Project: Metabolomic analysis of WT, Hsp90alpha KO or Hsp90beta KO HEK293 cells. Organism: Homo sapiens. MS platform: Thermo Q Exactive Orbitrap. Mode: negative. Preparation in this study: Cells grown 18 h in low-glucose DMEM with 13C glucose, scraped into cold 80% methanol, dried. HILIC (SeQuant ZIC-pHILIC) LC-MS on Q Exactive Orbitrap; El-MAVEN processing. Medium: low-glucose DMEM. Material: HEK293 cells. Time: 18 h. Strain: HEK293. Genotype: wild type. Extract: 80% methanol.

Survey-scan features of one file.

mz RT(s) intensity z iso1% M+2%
291.040 766 8.2e4 - - -
167.010 766 4.6e4 - - -
157.014 766 4.4e4 - - -
158.090 766 3.7e4 - - -
253.217 766 3.5e4 - - -
155.108 766 3.5e4 - - -
153.067 766 3.3e4 - - -
161.036 767 6.9e4 - - -
573.969 767 6.2e4 - - -
157.062 767 6.2e4 - - -
390.020 767 5.2e4 - - -
116.972 767 3.8e4 - - -
242.063 767 3.8e4 - - -
178.015 767 3.7e4 - - -
534.990 767 3.6e4 - - -
437.013 767 3.3e4 - - -
149.028 768 1.1e5 - - -
475.989 768 9.2e4 - - -
167.046 768 6.9e4 - - -
292.043 768 6.3e4 - - -
295.053 768 6.1e4 - - -
308.072 768 5.2e4 - - -
199.134 768 5.1e4 - - -
96.995 768 5.1e4 - - -
140.024 768 3.4e4 - - -
145.008 769 1.0e5 - - -
414.886 769 7.4e4 - - -
138.030 769 5.6e4 - - -
172.062 769 4.7e4 - - -
145.025 769 4.3e4 - - -
198.959 769 4.3e4 - - -
208.036 769 4.1e4 - - -
153.056 769 4.0e4 - - -
100.040 769 4.0e4 - - -
111.045 769 3.1e4 - - -
136.024 771 1.6e5 - - -
706.822 771 1.4e5 - - -
630.824 771 1.2e5 - - -
171.981 771 7.7e4 - - -
148.044 771 5.1e4 - - -
195.019 771 5.0e4 - - -
425.080 771 4.9e4 - - -
330.879 771 4.6e4 - - -
117.075 771 4.2e4 - - -
484.987 771 4.1e4 - - -
133.041 771 3.9e4 - - -
163.004 771 3.9e4 - - -
99.762 771 3.6e4 - - -
77.884 771 3.0e4 - - -
183.066 771 3.0e4 - - -
85.004 771 2.9e4 - - -
96.988 772 8.1e4 - - -
95.976 772 6.3e4 - - -
185.057 772 5.9e4 - - -
424.077 772 5.6e4 - - -
826.784 772 4.1e4 - - -
152.996 772 4.0e4 - - -
316.909 772 3.3e4 - - -
166.034 772 3.0e4 - - -
387.010 773 2.2e5 - - -
133.007 773 9.8e4 - - -
182.021 773 5.4e4 - - -
149.061 773 3.5e4 - - -
99.009 774 2.0e5 - - -
101.061 774 9.6e4 - - -
127.051 774 7.6e4 - - -
130.061 774 6.7e4 - - -
180.030 774 6.2e4 - - -
139.040 774 5.6e4 - - -
200.174 774 4.7e4 - - -
211.061 774 4.3e4 - - -
91.030 774 3.8e4 - - -
480.982 776 3.7e5 1 18 12
608.839 776 2.7e5 - - -
187.012 776 2.4e5 - - -
133.008 776 1.9e5 - - -
532.841 776 1.8e5 - - -
414.858 776 7.6e4 - - -
728.804 776 6.8e4 - - -
510.072 776 5.4e4 - - -
406.033 776 3.1e4 - - -
281.978 777 3.4e5 - - -
412.096 777 1.9e5 - - -
308.099 777 1.6e5 - - -
386.016 777 1.4e5 - - -
485.999 777 1.4e5 - - -
117.010 777 1.3e5 - - -
284.989 777 9.3e4 - - -
241.012 777 8.6e4 - - -
406.076 777 8.1e4 - - -
483.992 777 6.8e4 - - -
401.937 777 5.8e4 - - -
163.015 777 4.9e4 - - -
140.072 777 4.3e4 - - -
477.932 777 4.2e4 - - -
269.249 777 3.7e4 - - -
194.956 778 1.6e5 - - -
379.955 778 1.3e5 - - -
194.959 778 5.9e4 - - -
401.015 778 5.7e4 - - -
499.914 778 5.6e4 - - -
336.887 778 5.6e4 - - -
119.039 778 5.2e4 - - -
457.158 778 4.5e4 - - -
308.057 778 4.4e4 - - -
163.051 778 3.3e4 - - -
382.965 778 3.0e4 - - -
434.864 779 1.2e5 - - -
150.002 779 7.1e4 - - -
428.856 779 6.0e4 - - -
327.070 779 4.3e4 - - -
133.029 779 4.2e4 - - -
133.001 779 3.5e4 - - -
195.041 779 3.1e4 - - -
350.950 781 5.5e4 - - -
73.509 781 3.7e4 - - -
72.993 782 1.1e5 - - -
158.127 782 7.3e4 - - -
259.036 782 5.2e4 - - -
169.025 782 5.0e4 - - -
117.010 783 2.2e5 - - -
364.944 783 1.6e5 - - -
154.026 783 5.5e4 - - -
307.151 783 3.5e4 - - -
269.978 785 1.8e5 - - -
252.973 785 1.3e5 - - -
132.973 785 9.4e4 - - -
138.056 785 5.8e4 - - -
177.030 785 3.5e4 - - -
232.939 785 3.1e4 - - -
338.989 786 1.8e5 - - -
341.999 786 7.1e4 - - -
364.057 786 4.4e4 - - -
133.010 787 3.7e5 - - -
210.008 787 3.4e5 - - -
135.045 787 2.5e5 - - -
303.012 787 1.8e5 - - -
118.014 787 1.1e5 - - -
417.021 787 1.1e5 - - -
171.078 787 8.9e4 - - -
193.642 787 6.7e4 - - -
306.022 787 4.9e4 - - -
220.887 787 4.8e4 - - -
167.035 787 4.7e4 - - -
108.045 787 3.2e4 - - -
319.044 788 2.3e5 - - -
127.004 788 9.0e4 - - -
268.916 788 7.1e4 - - -
365.061 788 5.4e4 - - -
128.072 788 4.0e4 - - -
128.018 788 4.0e4 - - -
91.030 788 3.9e4 - - -
362.051 789 2.3e5 1 15 -
367.067 789 1.8e5 - - -
254.959 789 8.2e4 - - -
150.020 789 5.6e4 - - -
183.103 789 5.0e4 - - -
821.911 789 4.8e4 - - -
73.912 789 4.7e4 - - -
126.936 789 3.7e4 - - -
190.018 789 3.5e4 - - -
312.464 791 2.6e5 - - -
71.014 791 2.4e5 - - -
701.952 791 2.3e5 - - -
604.972 791 1.2e5 - - -
125.036 791 9.2e4 - - -
212.981 791 8.7e4 - - -
535.037 791 7.6e4 - - -
460.997 791 7.4e4 - - -
282.462 791 6.3e4 - - -
175.025 791 5.6e4 - - -
669.050 791 5.5e4 - - -
739.899 791 4.8e4 - - -
626.956 791 4.6e4 - - -
152.072 791 4.2e4 - - -
139.999 791 4.0e4 - - -
149.061 791 3.6e4 - - -
156.001 791 3.4e4 - - -
94.981 791 3.2e4 - - -
211.061 791 3.2e4 - - -
363.020 792 2.6e5 - - -
152.986 792 1.6e5 - - -
264.981 792 1.3e5 - - -
264.039 792 8.5e4 - - -
560.167 792 7.2e4 - - -
121.039 792 7.0e4 - - -
174.992 792 6.8e4 - - -
157.025 792 6.6e4 - - -
314.972 792 5.1e4 - - -
772.051 792 4.5e4 - - -
166.975 792 3.3e4 - - -
190.999 792 3.2e4 - - -
265.984 793 3.7e5 - - -
429.032 793 2.6e5 - - -
264.474 793 1.9e5 - - -
294.485 793 1.4e5 - - -
281.464 793 1.0e5 - - -
96.009 793 8.9e4 - - -
252.993 793 8.8e4 - - -
130.061 793 7.2e4 - - -
253.996 793 7.1e4 - - -
320.453 793 6.3e4 - - -
349.054 793 6.0e4 - - -
140.047 793 4.7e4 - - -
194.989 793 4.1e4 - - -
116.973 793 4.0e4 - - -
220.083 793 3.4e4 - - -
567.057 794 3.8e5 - - -
295.994 794 2.8e5 2 35 -
301.475 794 2.4e5 - - -
254.999 794 1.9e5 2 19 -
592.999 794 1.4e5 - - -
430.035 794 1.3e5 - - -
294.991 794 1.0e5 2 43 -
266.983 794 6.3e4 - - -
262.033 794 4.6e4 - - -
192.078 794 3.8e4 - - -
168.067 794 3.8e4 - - -
192.959 794 3.4e4 - - -
608.985 796 2.2e5 - - -
723.931 796 1.4e5 - - -
605.974 796 1.1e5 - - -
303.983 796 7.1e4 - - -
126.500 796 7.0e4 - - -
265.482 796 6.3e4 - - -
306.753 796 5.3e4 - - -
286.478 796 5.1e4 - - -
532.987 796 5.0e4 - - -
140.994 796 5.0e4 - - -
258.052 796 3.9e4 - - -
356.999 797 1.9e5 - - -
516.973 797 9.2e4 2 59 -
536.069 797 8.7e4 - - -
266.485 797 8.6e4 - - -
606.978 797 7.5e4 - - -
607.981 797 5.5e4 - - -
253.983 797 5.0e4 - - -
674.070 797 4.8e4 - - -
519.481 797 4.4e4 - - -
167.010 797 4.1e4 - - -
573.953 797 3.6e4 - - -
641.918 798 7.6e4 - - -
312.965 798 6.3e4 - - -
335.077 798 5.9e4 - - -
706.968 798 5.7e4 - - -
202.987 798 5.3e4 - - -
291.005 798 3.9e4 - - -
244.985 798 3.4e4 - - -
728.946 798 3.3e4 - - -
170.997 798 3.2e4 - - -
579.097 798 3.2e4 - - -
148.040 798 3.1e4 - - -
590.991 799 4.3e4 - - -
278.098 799 4.0e4 - - -
74.219 799 3.1e4 - - -
630.970 801 6.9e4 - - -
162.031 801 6.2e4 - - -
194.943 801 4.8e4 - - -
227.087 801 4.0e4 - - -
524.962 801 3.6e4 - - -
169.098 801 3.3e4 - - -
527.971 802 1.9e5 - - -
505.937 802 4.5e4 - - -
488.112 802 4.2e4 - - -
239.068 802 4.1e4 - - -
145.025 802 3.6e4 - - -
203.023 802 3.6e4 - - -
172.142 802 3.5e4 - - -
213.113 802 3.1e4 - - -
345.009 802 3.1e4 - - -
173.046 802 3.0e4 - - -
112.529 802 2.9e4 - - -
625.954 803 2.7e5 1 17 -
598.951 803 1.0e5 - - -
128.045 803 4.1e4 - - -
910.009 803 3.6e4 - - -
292.917 803 2.9e4 - - -
502.979 804 2.6e5 - - -
503.982 804 2.3e5 1 51 -
742.078 804 1.5e5 1 26 -
522.954 804 6.8e4 - - -
165.019 804 6.5e4 - - -
915.026 804 4.2e4 - - -
840.063 804 4.0e4 - - -
198.893 804 3.3e4 - - -
119.032 806 3.8e4 - - -
600.958 806 3.8e4 - - -
502.921 806 3.7e4 - - -
91.031 806 3.2e4 - - -
275.089 807 1.5e5 - - -
160.061 807 4.9e4 - - -
199.072 807 3.0e4 - - -
183.041 807 3.0e4 - - -
321.055 808 6.7e4 - - -
424.977 808 4.0e4 - - -
140.024 808 3.8e4 - - -
149.036 808 3.2e4 - - -
745.914 808 3.2e4 - - -
429.994 808 3.1e4 - - -
292.868 809 1.4e5 - - -
620.936 809 6.3e4 - - -
264.161 809 4.7e4 - - -
95.976 809 4.3e4 - - -
370.990 810 1.5e5 - - -
339.070 810 1.2e5 - - -
254.913 810 8.3e4 - - -
436.043 810 6.1e4 - - -
643.122 810 4.6e4 - - -
142.015 810 4.5e4 - - -
96.960 810 4.0e4 - - -
294.995 812 4.6e4 - - -
108.046 812 3.7e4 - - -
165.056 812 3.2e4 - - -
163.004 812 3.0e4 - - -
137.004 812 3.0e4 - - -
178.046 813 6.1e4 - - -
340.062 813 5.5e4 - - -
272.019 813 5.5e4 - - -
152.996 813 4.2e4 - - -
158.009 813 3.4e4 - - -
88.012 814 3.0e4 - - -
135.031 815 3.7e4 - - -
272.000 817 2.2e5 - - -
372.987 817 1.5e5 - - -
369.977 817 8.2e4 - - -
905.095 817 6.2e4 - - -
211.061 817 3.0e4 - - -
499.988 818 1.2e5 - - -
615.152 818 5.0e4 - - -
505.005 818 4.9e4 - - -
192.042 818 3.6e4 - - -
272.089 818 3.5e4 - - -
154.034 818 3.2e4 - - -
308.978 819 8.4e4 - - -
306.574 819 8.3e4 - - -
97.041 819 6.9e4 - - -
406.024 819 6.7e4 - - -
171.041 819 4.5e4 - - -
830.097 819 4.0e4 - - -
194.057 819 4.0e4 - - -
155.108 819 3.4e4 - - -
148.040 819 3.0e4 - - -
405.021 820 1.4e5 - - -
102.056 820 7.5e4 - - -
166.051 820 6.2e4 - - -
333.029 820 4.1e4 - - -
78.794 820 3.4e4 - - -
76.269 820 3.1e4 - - -
192.023 820 3.0e4 - - -
289.995 822 1.7e5 - - -
202.072 822 1.3e5 - - -
190.036 822 1.3e5 - - -
228.051 822 1.0e5 - - -
180.067 822 4.4e4 - - -
172.142 822 4.2e4 - - -
927.077 822 4.1e4 - - -
147.049 822 4.0e4 - - -
104.757 822 4.0e4 - - -
157.014 822 3.5e4 - - -
364.039 822 3.5e4 - - -
170.082 822 2.9e4 - - -
807.113 823 1.7e5 1 28 -
829.095 823 1.3e5 - - -
130.061 823 6.7e4 - - -
278.098 823 5.1e4 - - -
173.046 823 3.3e4 - - -
633.132 824 3.1e5 1 30 11
317.099 824 5.0e4 - - -
118.023 824 3.4e4 - - -
731.114 825 2.1e5 1 27 13
619.952 825 4.7e4 - - -
597.968 825 4.4e4 - - -
153.056 825 3.9e4 - - -
521.970 825 3.5e4 - - -
158.082 827 2.0e5 - - -
99.045 827 5.2e4 - - -
119.025 827 2.9e4 - - -
156.982 828 3.7e5 - - -
154.975 828 2.2e5 - - -
393.072 828 1.5e5 - - -
254.959 828 1.1e5 - - -
491.049 828 9.4e4 - - -
306.024 828 6.2e4 - - -
423.065 828 5.2e4 - - -
252.952 828 4.7e4 - - -
753.099 828 3.8e4 - - -
282.963 829 2.5e5 - - -
435.065 829 8.2e4 - - -
345.985 829 6.0e4 - - -
307.955 829 4.3e4 - - -
370.979 829 4.2e4 - - -
167.010 829 3.9e4 - - -
342.975 829 3.5e4 - - -
325.072 829 3.4e4 - - -
373.989 831 1.3e5 - - -
287.921 831 8.5e4 - - -
124.004 831 8.2e4 - - -
344.039 831 7.7e4 - - -
119.039 831 5.1e4 - - -
432.055 831 5.0e4 - - -
